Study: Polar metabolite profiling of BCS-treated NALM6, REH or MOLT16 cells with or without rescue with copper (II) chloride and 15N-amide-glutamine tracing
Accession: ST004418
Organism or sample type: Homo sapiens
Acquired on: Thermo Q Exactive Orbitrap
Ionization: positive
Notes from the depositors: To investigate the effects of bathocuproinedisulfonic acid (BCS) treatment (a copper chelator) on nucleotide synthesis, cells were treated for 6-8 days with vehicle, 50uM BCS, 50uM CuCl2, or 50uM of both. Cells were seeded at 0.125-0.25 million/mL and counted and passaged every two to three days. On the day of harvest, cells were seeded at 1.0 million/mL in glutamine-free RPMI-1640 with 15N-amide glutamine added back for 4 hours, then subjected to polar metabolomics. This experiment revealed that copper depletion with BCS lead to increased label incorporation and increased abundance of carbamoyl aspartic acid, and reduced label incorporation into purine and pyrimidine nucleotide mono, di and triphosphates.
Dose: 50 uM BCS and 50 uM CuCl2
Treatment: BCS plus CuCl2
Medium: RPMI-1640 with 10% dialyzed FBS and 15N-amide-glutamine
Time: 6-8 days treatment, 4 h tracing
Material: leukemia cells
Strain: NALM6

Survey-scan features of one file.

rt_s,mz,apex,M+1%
356,406.014,1.3e5,-
356,560.044,1.1e5,-
356,382.015,1.1e5,-
356,91.107,7.9e4,-
356,186.096,7.5e4,-
356,296.096,6.7e4,-
356,173.129,6.6e4,-
357,289.071,7.4e4,-
357,96.044,7.0e4,-
357,80.049,6.9e4,-
358,286.065,1.6e5,-
358,191.028,1.1e5,-
360,352.014,4.1e5,-
360,237.163,7.1e4,-
361,335.014,4.6e5,-
361,231.097,3.4e5,-
361,225.087,1.7e5,-
361,130.061,1.5e5,-
361,277.102,1.2e5,-
361,198.149,6.5e4,-
363,87.092,8.1e5,-
363,103.087,4.6e5,-
363,253.081,1.4e5,-
363,175.090,9.0e4,-
364,150.001,1.5e5,-
364,173.056,1.3e5,-
366,481.048,4.4e5,19
367,196.061,1.2e5,-
367,300.063,6.6e4,-
369,275.123,9.9e4,-
369,125.023,7.9e4,-
370,89.997,9.6e4,-
370,299.122,8.2e4,-
370,144.081,7.3e4,-
372,111.092,6.7e5,-
372,153.114,6.6e5,-
372,103.087,4.6e5,-
372,206.100,2.1e5,-
372,87.055,1.6e5,-
372,99.092,1.2e5,-
372,140.118,8.8e4,-
372,107.065,8.1e4,-
373,160.061,6.7e5,8
373,155.075,8.8e4,-
375,157.072,1.2e5,-
375,146.060,1.2e5,-
375,185.165,7.3e4,-
375,159.092,6.9e4,-
376,109.063,7.1e5,-
376,155.069,6.6e5,-
376,131.082,4.6e5,-
376,217.082,3.4e5,-
376,142.050,2.7e5,-
376,134.118,9.2e4,-
377,158.068,6.6e5,-
377,192.051,6.3e5,-
377,113.023,5.0e5,-
377,104.053,3.7e5,-
377,516.038,3.4e5,-
377,72.044,2.6e5,-
377,137.045,2.2e5,-
377,140.044,2.0e5,-
377,556.030,1.6e5,-
377,200.184,1.4e5,-
377,131.034,1.2e5,-
377,320.022,9.3e4,-
377,135.102,7.1e4,-
377,102.058,7.0e4,-
377,276.194,6.8e4,-
379,143.082,4.2e5,-
382,128.118,5.4e5,-
382,230.102,9.1e4,-
383,319.064,5.4e5,-
383,450.932,1.6e5,-
383,548.011,1.2e5,-
383,517.041,8.9e4,-
383,115.050,8.8e4,-
383,256.175,6.5e4,-
385,219.057,8.0e4,-
385,199.072,6.9e4,-
386,90.547,7.9e4,-
388,142.069,1.6e5,-
388,223.100,1.1e5,-
388,320.068,7.0e4,-
389,214.071,3.1e5,-
389,233.076,2.6e5,-
389,262.091,1.8e5,-
389,339.025,1.6e5,-
389,317.096,1.3e5,-
389,128.107,9.3e4,-
389,102.058,6.9e4,-
391,189.087,2.1e5,-
391,100.076,6.6e4,-
392,126.103,7.5e5,-
392,232.081,4.2e5,-
392,212.055,2.7e5,-
392,210.061,8.5e4,-
392,306.081,7.0e4,-
394,123.055,2.8e5,-
394,187.072,1.1e5,-
394,90.547,9.0e4,-
394,691.991,7.3e4,-
398,459.974,1.0e5,-
399,155.048,3.5e5,-
399,197.056,1.9e5,-
399,152.057,1.8e5,-
399,194.045,6.8e4,-
401,146.045,4.3e5,-
402,218.066,9.0e4,-
404,167.129,1.1e5,-
404,194.140,7.1e4,-
405,128.118,6.0e5,-
405,119.082,3.3e5,-
405,178.123,1.6e5,-
405,76.039,7.4e4,-
407,830.904,1.0e5,-
407,345.085,8.6e4,-
408,496.939,7.2e4,-
410,434.934,5.9e5,18
410,90.547,1.1e5,-
410,188.056,7.3e4,-
411,151.098,6.9e5,-
411,179.093,5.2e5,-
411,123.067,4.8e5,-
411,152.082,4.5e5,-
411,110.071,4.3e5,-
411,138.066,4.0e5,-
411,169.109,3.9e5,-
411,155.093,3.9e5,-
411,170.093,3.4e5,-
411,149.082,3.2e5,-
411,194.104,3.1e5,-
411,156.077,3.0e5,-
411,217.045,2.9e5,-
411,165.077,2.9e5,-
411,208.119,2.8e5,-
411,217.119,2.7e5,-
411,164.082,2.6e5,-
411,176.093,2.4e5,-
411,309.064,2.4e5,-
411,128.082,2.4e5,-
411,173.082,2.4e5,-
411,197.104,2.3e5,-
411,161.092,2.3e5,-
411,141.077,2.2e5,-
411,195.088,2.2e5,-
411,168.077,2.2e5,-
411,209.103,2.1e5,-
411,164.093,2.1e5,-
411,153.077,2.0e5,-
411,295.048,2.0e5,-
411,205.108,2.0e5,-
411,232.119,1.9e5,-
411,183.088,1.9e5,-
411,142.098,1.9e5,-
411,218.103,1.9e5,-
411,161.082,1.9e5,-
411,117.066,1.8e5,-
411,142.061,1.8e5,-
411,188.093,1.7e5,-
411,134.071,1.7e5,-
411,177.077,1.5e5,-
411,273.082,1.5e5,-
411,256.056,1.5e5,-
411,236.114,1.5e5,-
411,211.119,1.4e5,-
411,259.129,1.4e5,-
411,216.124,1.4e5,-
411,124.051,1.4e5,-
411,221.103,1.3e5,-
411,410.072,1.3e5,-
411,248.113,1.2e5,-
411,203.093,1.2e5,-
411,233.114,1.2e5,-
411,245.114,1.2e5,-
411,194.093,1.2e5,-
411,185.103,1.1e5,-
411,144.077,1.1e5,-
411,244.118,1.1e5,-
411,135.067,1.1e5,-
411,146.093,1.0e5,-
411,100.051,1.0e5,-
411,214.109,9.9e4,-
411,180.077,9.7e4,-
411,203.139,9.6e4,-
411,235.118,9.5e4,-
411,108.056,9.4e4,-
411,171.088,9.3e4,-
411,219.098,9.2e4,-
411,273.145,8.8e4,-
411,247.129,8.8e4,-
411,215.103,8.7e4,-
411,224.114,8.7e4,-
411,210.099,8.2e4,-
411,275.124,8.1e4,-
413,127.087,3.8e5,-
413,181.109,3.0e5,-
413,104.071,2.8e5,-
413,145.097,2.7e5,-
413,102.066,2.5e5,-
413,115.087,2.4e5,-
413,130.098,2.4e5,-
413,178.098,2.4e5,-
413,144.113,2.1e5,-
413,184.108,2.0e5,-
413,183.124,1.5e5,-
413,114.103,1.5e5,-
413,102.128,1.5e5,-
413,99.092,1.4e5,-
413,113.107,1.3e5,-
413,172.108,1.1e5,-
413,116.082,9.1e4,-
413,130.086,8.0e4,-
413,260.075,7.9e4,-
414,136.087,7.1e5,-
414,154.098,6.0e5,-
414,163.098,5.0e5,-
414,175.098,3.7e5,-
414,168.113,3.7e5,-
414,193.109,3.7e5,-
414,150.103,3.6e5,-
414,126.066,3.6e5,-
414,166.098,3.3e5,-
414,138.103,3.1e5,-
414,165.114,3.0e5,-
414,129.102,2.6e5,-
414,139.098,2.6e5,-
414,148.087,2.6e5,-
414,177.114,2.3e5,-
414,202.109,2.2e5,-
414,178.109,2.2e5,-
414,191.093,2.2e5,-
414,207.124,2.0e5,-
414,180.113,1.6e5,-
414,162.103,1.6e5,-
414,157.109,1.5e5,-
414,155.129,1.5e5,-
414,189.114,1.4e5,-
414,141.102,1.3e5,-
414,196.108,1.2e5,-
414,223.119,1.2e5,-
414,156.113,1.2e5,-
414,219.124,1.0e5,-
414,222.135,1.0e5,-
414,169.097,8.4e4,-
414,152.093,8.2e4,-
414,140.118,8.1e4,-
414,151.087,7.9e4,-
414,228.124,7.0e4,-
414,166.109,6.4e4,-
416,167.093,3.6e5,-
416,206.104,2.1e5,-
416,182.093,1.8e5,-
416,187.098,1.8e5,-
416,150.066,1.3e5,-
419,630.046,8.9e4,-
420,234.076,1.3e5,-
420,90.091,1.1e5,-
423,722.506,7.4e4,-
423,491.925,6.6e4,-
425,77.091,6.7e5,-
425,84.044,5.2e5,-
425,181.029,4.4e5,-
425,72.081,3.7e5,-
425,103.039,2.9e5,-
425,224.039,2.4e5,-
425,132.095,1.5e5,-
425,804.939,1.5e5,-
425,177.088,1.4e5,-
425,247.109,1.4e5,-
425,85.028,1.0e5,-
425,123.097,9.6e4,-
425,146.062,9.4e4,-
425,161.165,8.2e4,-
425,302.242,7.8e4,-
425,215.011,7.8e4,-
425,195.006,7.6e4,-
425,223.043,6.6e4,-
425,199.999,6.4e4,-
426,165.051,7.3e5,10
426,836.908,5.6e5,32
426,440.942,3.6e5,14
426,206.077,1.7e5,-
426,852.882,1.6e5,-
426,140.002,1.5e5,-
426,240.109,1.4e5,-
426,244.080,1.3e5,-
426,196.004,7.5e4,-
426,449.223,6.7e4,-
426,456.916,6.6e4,-
428,168.113,3.8e5,-
428,155.974,1.9e5,-
428,183.062,1.1e5,-
428,222.055,1.0e5,-
428,156.113,9.8e4,-
429,436.141,2.0e5,-
429,220.094,2.0e5,-
429,241.117,8.5e4,-
429,238.027,8.0e4,-
431,87.092,2.7e5,-
431,119.090,1.8e5,-
431,444.378,1.3e5,-
431,548.011,9.5e4,-
431,166.109,6.6e4,-
432,273.071,2.5e5,-
432,208.119,2.2e5,-
432,218.103,1.6e5,-
432,116.064,1.3e5,-
434,122.072,6.2e5,-
434,111.092,5.7e5,-
434,245.076,4.8e5,-
434,150.103,4.6e5,-
434,138.103,4.2e5,-
434,123.067,3.5e5,-
434,165.114,3.4e5,-
434,116.066,3.3e5,-
434,230.186,3.2e5,-
434,367.003,2.9e5,21
434,177.114,2.8e5,-
434,180.113,2.1e5,-
434,242.124,2.1e5,-
434,461.358,2.0e5,-
434,157.097,1.8e5,-
434,187.098,1.7e5,-
434,123.092,1.5e5,-
434,388.986,1.5e5,-
434,784.953,1.2e5,-
434,160.133,1.2e5,-
434,243.110,1.1e5,-
434,152.118,1.1e5,-
434,165.066,9.5e4,-
434,300.200,9.4e4,-
434,125.035,7.7e4,-
434,135.055,7.6e4,-
434,166.061,7.6e4,-
434,258.107,7.3e4,-
434,205.119,6.6e4,-
435,227.066,2.0e5,-
435,190.084,1.2e5,-
435,417.113,6.8e4,-
436,126.103,8.1e5,-
436,153.114,3.8e5,-
436,806.937,1.1e5,-
436,304.149,7.9e4,-
436,146.081,7.8e4,-
438,127.050,7.4e5,-
438,282.082,5.8e5,-
438,75.076,5.8e5,-
438,284.076,5.2e5,11
438,261.143,4.9e5,-
438,187.108,3.3e5,-
438,289.102,2.8e5,-
438,241.154,2.6e5,-
438,305.096,2.5e5,-
438,88.112,2.2e5,-
438,214.032,2.1e5,-
438,271.091,2.0e5,-
438,387.102,2.0e5,-
438,434.127,1.9e5,-
438,421.144,1.8e5,-
438,109.040,1.7e5,-
438,199.072,1.6e5,-
438,243.097,1.4e5,-
438,325.063,1.4e5,-
438,143.045,1.3e5,-
438,121.040,1.2e5,-
438,454.054,1.2e5,-
438,371.052,1.2e5,-
438,307.112,1.1e5,-
438,373.122,9.4e4,-
438,259.092,9.3e4,-
438,317.085,8.6e4,-
438,183.077,7.9e4,-
438,315.081,7.8e4,-
438,189.196,7.6e4,-
438,347.107,6.7e4,-
438,432.148,6.6e4,-
439,202.071,7.1e5,10
439,229.081,5.6e5,12
439,217.082,5.2e5,11
439,303.081,4.1e5,-
439,121.081,3.5e5,-
439,272.076,3.1e5,-
439,155.045,2.9e5,-
439,217.118,2.5e5,-
439,538.005,2.3e5,-
439,297.068,1.9e5,-
439,258.060,1.9e5,-
439,359.252,1.1e5,-
439,130.123,1.0e5,-
439,140.034,1.0e5,-
439,518.257,9.9e4,-
439,233.065,8.7e4,-
439,186.040,8.4e4,-
439,188.056,8.2e4,-
439,181.061,8.1e4,-
439,121.063,7.6e4,-
439,178.035,7.4e4,-
439,121.088,6.7e4,-
439,96.044,6.6e4,-
